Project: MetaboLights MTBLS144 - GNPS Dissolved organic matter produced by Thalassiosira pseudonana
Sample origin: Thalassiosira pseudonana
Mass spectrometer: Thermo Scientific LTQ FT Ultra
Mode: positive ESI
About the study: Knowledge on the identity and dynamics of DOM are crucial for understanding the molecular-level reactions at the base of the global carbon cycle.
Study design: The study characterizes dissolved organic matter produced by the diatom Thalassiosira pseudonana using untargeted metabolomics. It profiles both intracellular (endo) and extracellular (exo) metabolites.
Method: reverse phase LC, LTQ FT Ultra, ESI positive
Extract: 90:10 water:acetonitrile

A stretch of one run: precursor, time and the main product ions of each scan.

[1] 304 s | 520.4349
413.2361; 999 | 478.4560; 592 | 414.2263; 455 | 438.8382; 419 | 473.8394; 400 | 493.2697; 264 | 472.7842; 223 | 446.6747; 215 | 477.1552; 196 | 250.9994; 182 | 374.8636; 174 | 342.1394; 156 | 397.8917; 152 | 463.0707; 152 | 422.9521; 139 | 281.0226; 137 | 492.1764; 127 | 497.3933; 127

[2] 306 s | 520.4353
413.2324; 999 | 478.7178; 806 | 280.8650; 675 | 414.1531; 347 | 375.2977; 271 | 489.9499; 248 | 479.6548; 241 | 475.1180; 240 | 482.8138; 239 | 432.6853; 237 | 473.7898; 227 | 431.8731; 204 | 398.1266; 165 | 365.0670; 144 | 484.9729; 142 | 431.1639; 132 | 445.6695; 128 | 474.4500; 119

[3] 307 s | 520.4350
413.0976; 999 | 414.1449; 741 | 479.8081; 677 | 475.0376; 608 | 473.7727; 566 | 282.1162; 494 | 478.7328; 475 | 460.6507; 275 | 281.0572; 272 | 458.6943; 262 | 447.1091; 233 | 277.8961; 222 | 400.0024; 198 | 435.8672; 184 | 326.1302; 178 | 475.9149; 156 | 453.1453; 149 | 445.9489; 133

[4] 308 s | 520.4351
478.9517; 999 | 413.2547; 949 | 414.2870; 574 | 474.9128; 521 | 491.7719; 292 | 374.8061; 230 | 496.1109; 227 | 473.4561; 216 | 440.9165; 195 | 430.0524; 176 | 366.1001; 175 | 475.9751; 157 | 314.1988; 132 | 490.5380; 130 | 452.5327; 129 | 277.8349; 125 | 457.7664; 101 | 496.7036; 88

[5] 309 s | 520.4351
413.2338; 999 | 478.4009; 620 | 414.3021; 423 | 375.0761; 320 | 479.3001; 248 | 489.0210; 194 | 460.9591; 169 | 474.8061; 152 | 473.0182; 131 | 445.0869; 130 | 432.5130; 127 | 462.0314; 125 | 394.1493; 124 | 419.9984; 121 | 266.8451; 115 | 441.4800; 101 | 446.7527; 101 | 408.2415; 95

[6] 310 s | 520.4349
478.4048; 999 | 474.9361; 460 | 414.2593; 323 | 448.8990; 269 | 479.0404; 263 | 473.8982; 257 | 413.2925; 257 | 433.3634; 249 | 491.0257; 237 | 431.9767; 231 | 278.1307; 182 | 460.7231; 149 | 416.0449; 148 | 280.9680; 118 | 282.0802; 112 | 479.7609; 108 | 483.8259; 105 | 404.6667; 91

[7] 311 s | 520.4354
413.1990; 999 | 483.7464; 256 | 478.6729; 251 | 474.8275; 200 | 374.9125; 124 | 373.9035; 122 | 366.3811; 117 | 491.6621; 110 | 302.0093; 98 | 415.0172; 96 | 401.0986; 93 | 432.7801; 92 | 479.5370; 82 | 488.9214; 82 | 281.0719; 80 | 417.8218; 76 | 406.1585; 75 | 447.9459; 70

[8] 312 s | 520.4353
474.7787; 999 | 413.1997; 779 | 414.8349; 563 | 478.3158; 446 | 490.2477; 428 | 413.9074; 410 | 448.6986; 369 | 476.3969; 358 | 473.6877; 347 | 475.5198; 283 | 463.4700; 260 | 460.8538; 236 | 479.0373; 229 | 389.0102; 196 | 499.3843; 186 | 278.1376; 165 | 281.1400; 154 | 492.5758; 153

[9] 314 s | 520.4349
474.9131; 999 | 473.9339; 422 | 432.7466; 318 | 446.8365; 305 | 478.6908; 302 | 492.3738; 284 | 413.1255; 278 | 281.0577; 164 | 486.2699; 154 | 467.4147; 150 | 393.1844; 133 | 458.8251; 128 | 484.5312; 127 | 442.5103; 122 | 490.4836; 122 | 414.2604; 110 | 330.0353; 107 | 319.9028; 105

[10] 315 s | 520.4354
478.7276; 999 | 490.7282; 956 | 473.9887; 828 | 413.2369; 817 | 414.3832; 763 | 479.7432; 655 | 476.5028; 564 | 475.8298; 521 | 282.2816; 478 | 445.9852; 375 | 493.9358; 356 | 319.0470; 345 | 501.1139; 320 | 442.9117; 315 | 464.5475; 312 | 390.8391; 268 | 474.7015; 265 | 484.2629; 261

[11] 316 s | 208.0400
160.9932; 999 | 166.8270; 287 | 166.1080; 209 | 161.9806; 165 | 178.1058; 106 | 164.8658; 76 | 178.9832; 72 | 163.0507; 60 | 151.0945; 58 | 148.9679; 54 | 133.1062; 43 | 145.1404; 42 | 181.0687; 33 | 147.1666; 31

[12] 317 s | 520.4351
413.1478; 999 | 478.8873; 596 | 474.7509; 430 | 414.1986; 404 | 473.0945; 370 | 447.7857; 205 | 464.8388; 173 | 489.5793; 172 | 473.8670; 131 | 374.9390; 126 | 431.7538; 122 | 456.9488; 110 | 447.0543; 107 | 369.8146; 102 | 484.2299; 99 | 403.0958; 96 | 478.0539; 94 | 459.9706; 91

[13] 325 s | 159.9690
97.9661; 999 | 96.9720; 852 | 118.0061; 555 | 114.9644; 149 | 116.0509; 122 | 113.9529; 97 | 117.0658; 88 | 113.1194; 42 | 119.0284; 40 | 132.1246; 37

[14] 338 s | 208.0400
160.9613; 999 | 166.8869; 269 | 166.0990; 117 | 163.1395; 85 | 178.9406; 74 | 161.9965; 68 | 165.1413; 62 | 150.9999; 44 | 148.9783; 41 | 147.0989; 40 | 168.0896; 37 | 178.0083; 34 | 164.0994; 30

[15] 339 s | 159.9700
97.9649; 999 | 96.9451; 842 | 117.9014; 650 | 115.9879; 185 | 115.0283; 142 | 119.0818; 90 | 132.1262; 76 | 141.9117; 70 | 114.0502; 68 | 117.0312; 46 | 113.1472; 46 | 128.1473; 38

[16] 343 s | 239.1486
133.0665; 999 | 89.0573; 601 | 177.0480; 157 | 195.0577; 145 | 197.9225; 99 | 151.0304; 74 | 196.9901; 38

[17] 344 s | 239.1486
133.0335; 999 | 89.1062; 562 | 177.0998; 164 | 195.0070; 150 | 151.0704; 77 | 197.9121; 64

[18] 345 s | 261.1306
219.8799; 999 | 218.8944; 593 | 220.7885; 179 | 218.1276; 98 | 214.9858; 86 | 231.9858; 68 | 217.0771; 62 | 213.9613; 59 | 201.9087; 42 | 149.9930; 40 | 196.9789; 39 | 229.9736; 34 | 198.8684; 34

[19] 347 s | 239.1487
133.0908; 999 | 89.0670; 591 | 177.0536; 177 | 195.1006; 146 | 151.0711; 79 | 197.9327; 49

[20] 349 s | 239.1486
133.0240; 999 | 89.0808; 565 | 177.0487; 196 | 195.0413; 139 | 151.0499; 71 | 197.9504; 50

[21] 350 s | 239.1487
133.0713; 999 | 89.0757; 565 | 177.0344; 174 | 195.0565; 138 | 151.0423; 93 | 197.9438; 50 | 196.9324; 34

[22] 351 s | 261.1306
219.7940; 999 | 218.9075; 649 | 220.7661; 129 | 201.2412; 55 | 225.0368; 54 | 213.9831; 49 | 217.0795; 46 | 229.7661; 43 | 174.9842; 41 | 214.9833; 41 | 203.8325; 39 | 233.9139; 37 | 215.9660; 35 | 231.9062; 32

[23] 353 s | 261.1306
219.8590; 999 | 218.9314; 748 | 220.9552; 284 | 231.2129; 114 | 215.9954; 92 | 216.8634; 58 | 214.8416; 58 | 217.8972; 47 | 225.1495; 33 | 231.8791; 31

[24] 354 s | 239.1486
133.0587; 999 | 89.0703; 512 | 177.0611; 188 | 197.8623; 138 | 195.0782; 130 | 151.0930; 87 | 196.9394; 55

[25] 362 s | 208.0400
160.9630; 999 | 167.0106; 421 | 162.1400; 124 | 179.1694; 80 | 163.0188; 70 | 174.8157; 64 | 165.1500; 61 | 163.9147; 54 | 179.9522; 47 | 145.1606; 43 | 151.1430; 43 | 167.8257; 40 | 177.9761; 37

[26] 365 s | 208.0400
160.9388; 999 | 166.0360; 130 | 163.0487; 104 | 162.0243; 92 | 164.8926; 59 | 177.8796; 58 | 175.0775; 48 | 131.0728; 42 | 147.1283; 37 | 151.0609; 36 | 179.1377; 36

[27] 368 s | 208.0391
160.9667; 999 | 167.0733; 190 | 165.9329; 110 | 163.0160; 108 | 147.1299; 74 | 161.9930; 65 | 165.0752; 55 | 179.0779; 43 | 151.1326; 43 | 151.9610; 34

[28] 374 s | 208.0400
160.9374; 999 | 166.9807; 341 | 166.0688; 133 | 147.1919; 126 | 178.8817; 100 | 162.0845; 79 | 145.0146; 44 | 173.2145; 41 | 149.1877; 40 | 177.0841; 38 | 131.1583; 35 | 167.9593; 31

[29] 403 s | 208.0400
160.9631; 999 | 166.8439; 452 | 165.8753; 235 | 161.8666; 128 | 178.8697; 94 | 167.9964; 77 | 162.8829; 63 | 180.9585; 58 | 149.0713; 54 | 133.0897; 49 | 151.1807; 47 | 164.1222; 44 | 147.1443; 39 | 165.1348; 32

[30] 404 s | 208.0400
160.9676; 999 | 166.7937; 332 | 165.9764; 137 | 163.0585; 121 | 178.9832; 66 | 147.1035; 53 | 151.0903; 48 | 167.9588; 45 | 188.0235; 35 | 162.0661; 34 | 178.0905; 31

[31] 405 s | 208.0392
160.9850; 999 | 166.8267; 562 | 165.9387; 209 | 167.8245; 97 | 163.0159; 83 | 178.0084; 78 | 162.1539; 61 | 150.8965; 59 | 175.8135; 52 | 177.1892; 44 | 180.1386; 41 | 148.0010; 31

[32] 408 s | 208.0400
160.9628; 999 | 166.8366; 608 | 166.0661; 183 | 162.0273; 135 | 165.0686; 134 | 163.0022; 77 | 178.9741; 70 | 178.1359; 68 | 135.1493; 64 | 147.0871; 52 | 149.1409; 51 | 151.0539; 42 | 172.0139; 41 | 168.0587; 39 | 176.8553; 38 | 150.0671; 36 | 163.9245; 35

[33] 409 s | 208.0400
161.0108; 999 | 166.9015; 227 | 166.1225; 173 | 178.8607; 98 | 162.0422; 66 | 178.0276; 63 | 165.2088; 62 | 163.0014; 62 | 149.1733; 52 | 167.8829; 38 | 163.8628; 36 | 133.1301; 34 | 151.0553; 33

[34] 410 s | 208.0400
161.0124; 999 | 166.8396; 415 | 165.9938; 173 | 162.0666; 110 | 167.9501; 84 | 163.0170; 83 | 178.8449; 58 | 165.0912; 50 | 151.0423; 45 | 178.0548; 38 | 147.0880; 37

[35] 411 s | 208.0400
160.9732; 999 | 166.8533; 264 | 165.9901; 141 | 163.0945; 113 | 161.9010; 80 | 178.8911; 69 | 168.0126; 62 | 180.1213; 61 | 148.1281; 47 | 151.0236; 46 | 187.9197; 31 | 89.0191; 31

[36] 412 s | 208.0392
160.9411; 999 | 166.8234; 499 | 165.9810; 262 | 162.0195; 138 | 150.9732; 95 | 147.1706; 70 | 163.2111; 58 | 148.0992; 52 | 164.9792; 51 | 179.0270; 49 | 170.0318; 44 | 190.2444; 40 | 178.1850; 36 | 149.1179; 35 | 186.2319; 32

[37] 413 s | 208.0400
160.9599; 999 | 166.8625; 465 | 165.8739; 102 | 179.0224; 93 | 167.9883; 86 | 161.9505; 83 | 165.1021; 81 | 179.9720; 51 | 163.0473; 49 | 174.9874; 37

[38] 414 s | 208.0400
161.0169; 999 | 167.0748; 253 | 165.9142; 157 | 163.0714; 121 | 162.0070; 79 | 148.1942; 75 | 179.0814; 71 | 165.1065; 52 | 149.0163; 43 | 179.9931; 41 | 168.0214; 40 | 151.1184; 39 | 164.0244; 35

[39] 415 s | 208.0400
160.9312; 999 | 167.0305; 401 | 166.0245; 271 | 163.0767; 95 | 161.9469; 85 | 147.0815; 67 | 168.0353; 60 | 174.8358; 45 | 149.1125; 44 | 179.0731; 40 | 164.1373; 39 | 133.1127; 36 | 151.1965; 36 | 164.9880; 32

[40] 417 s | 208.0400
160.9095; 999 | 166.9012; 446 | 165.9259; 190 | 179.1395; 89 | 151.0210; 77 | 162.1292; 60 | 165.0280; 60 | 179.8391; 49 | 149.0269; 48 | 162.9083; 48 | 168.0908; 37 | 148.0624; 35 | 133.0345; 34

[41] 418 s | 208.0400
160.9277; 999 | 166.9310; 453 | 166.2085; 203 | 168.0125; 117 | 161.9994; 108 | 165.0899; 83 | 162.9210; 82 | 179.0407; 64 | 175.1998; 56 | 175.8393; 49 | 164.0728; 34 | 169.1322; 33

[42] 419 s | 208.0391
160.9469; 999 | 166.1767; 319 | 166.9783; 297 | 161.9416; 147 | 178.9834; 96 | 168.1062; 85 | 150.9063; 84 | 133.0607; 69 | 165.0123; 64 | 162.9687; 50 | 150.1638; 46 | 184.8149; 39 | 181.1062; 39 | 149.1205; 33 | 164.1478; 32

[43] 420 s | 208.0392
160.9720; 999 | 166.8308; 500 | 166.0100; 241 | 167.8467; 131 | 161.9365; 105 | 163.0793; 82 | 165.0343; 77 | 164.0714; 73 | 147.1616; 42 | 178.9153; 38 | 150.9927; 36

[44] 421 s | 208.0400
161.0242; 999 | 167.0034; 411 | 179.0323; 120 | 161.9642; 85 | 150.9803; 76 | 163.0084; 75 | 152.1404; 54 | 178.1753; 44 | 175.0648; 36 | 147.1524; 35 | 149.0215; 31

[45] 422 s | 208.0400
160.9934; 999 | 166.8644; 370 | 166.0012; 160 | 161.9117; 84 | 163.0145; 80 | 167.8135; 68 | 175.1713; 68 | 177.8298; 55 | 164.9372; 49 | 133.1669; 48 | 179.0969; 44

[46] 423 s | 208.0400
160.9963; 999 | 166.8185; 538 | 165.9694; 197 | 178.9761; 108 | 162.0420; 102 | 147.1418; 52 | 164.1272; 45 | 149.1071; 42 | 145.0977; 38 | 165.0126; 37 | 150.9879; 37 | 133.0240; 34

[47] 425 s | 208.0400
160.9033; 999 | 166.7928; 490 | 165.9520; 177 | 179.0203; 97 | 163.0274; 82 | 165.0136; 72 | 161.9141; 62 | 164.0001; 58 | 149.1141; 47 | 176.9546; 34

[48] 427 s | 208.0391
160.9885; 999 | 166.8248; 509 | 165.9990; 129 | 162.0258; 114 | 151.0654; 82 | 162.9739; 73 | 165.1665; 60 | 152.1089; 47 | 179.0123; 41 | 150.0416; 36

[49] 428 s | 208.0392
160.9724; 999 | 166.8730; 650 | 165.9945; 217 | 162.0780; 131 | 163.0383; 92 | 179.0471; 84 | 133.1759; 74 | 168.0724; 73 | 148.9794; 65 | 147.1800; 40 | 150.9855; 34 | 172.9116; 33

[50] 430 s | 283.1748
133.0521; 999 | 89.0888; 567 | 177.1032; 525 | 239.1113; 197 | 195.1400; 191 | 241.8346; 130 | 240.9126; 38

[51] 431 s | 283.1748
133.0335; 999 | 89.0647; 651 | 177.1267; 533 | 239.1482; 189 | 195.0579; 149 | 241.8763; 90 | 240.8943; 38 | 221.0512; 36

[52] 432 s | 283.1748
133.0439; 999 | 89.0611; 633 | 177.0605; 472 | 239.0502; 181 | 195.0878; 165 | 241.8203; 65

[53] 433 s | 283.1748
133.0695; 999 | 89.0891; 551 | 177.0585; 474 | 239.0604; 194 | 195.0624; 170 | 241.8632; 60 | 221.0864; 40

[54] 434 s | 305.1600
263.7822; 999 | 258.8488; 590 | 262.8684; 220 | 276.9010; 52 | 281.8149; 45 | 261.0926; 41 | 264.7893; 31

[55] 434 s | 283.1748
133.0361; 999 | 89.0720; 610 | 176.9946; 529 | 239.0656; 203 | 195.0713; 163 | 241.8606; 87 | 221.0908; 44 | 240.9113; 39

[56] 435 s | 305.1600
263.8644; 999 | 258.8519; 585 | 262.8130; 213 | 264.8600; 99 | 276.7415; 62 | 261.1115; 43 | 261.8887; 37 | 259.7807; 36 | 281.6906; 33

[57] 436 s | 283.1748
133.0537; 999 | 89.1030; 573 | 177.0915; 519 | 239.1214; 233 | 195.0362; 171 | 241.8942; 132 | 220.9892; 45 | 240.8918; 45 | 247.1005; 36 | 242.8303; 32

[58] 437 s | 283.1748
133.0531; 999 | 89.0770; 549 | 177.0824; 485 | 241.8426; 321 | 239.0457; 203 | 195.0323; 164 | 240.8716; 76 | 247.2419; 60 | 221.0672; 56 | 242.7819; 53 | 134.1154; 35

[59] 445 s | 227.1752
100.1127; 999 | 138.9983; 357 | 127.0901; 256 | 117.0974; 95 | 110.0666; 80 | 96.0799; 55 | 184.8904; 53 | 185.9079; 47

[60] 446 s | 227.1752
100.1148; 999 | 139.0484; 353 | 127.0748; 263 | 110.0485; 81 | 184.8938; 46 | 83.0488; 45 | 96.1277; 44
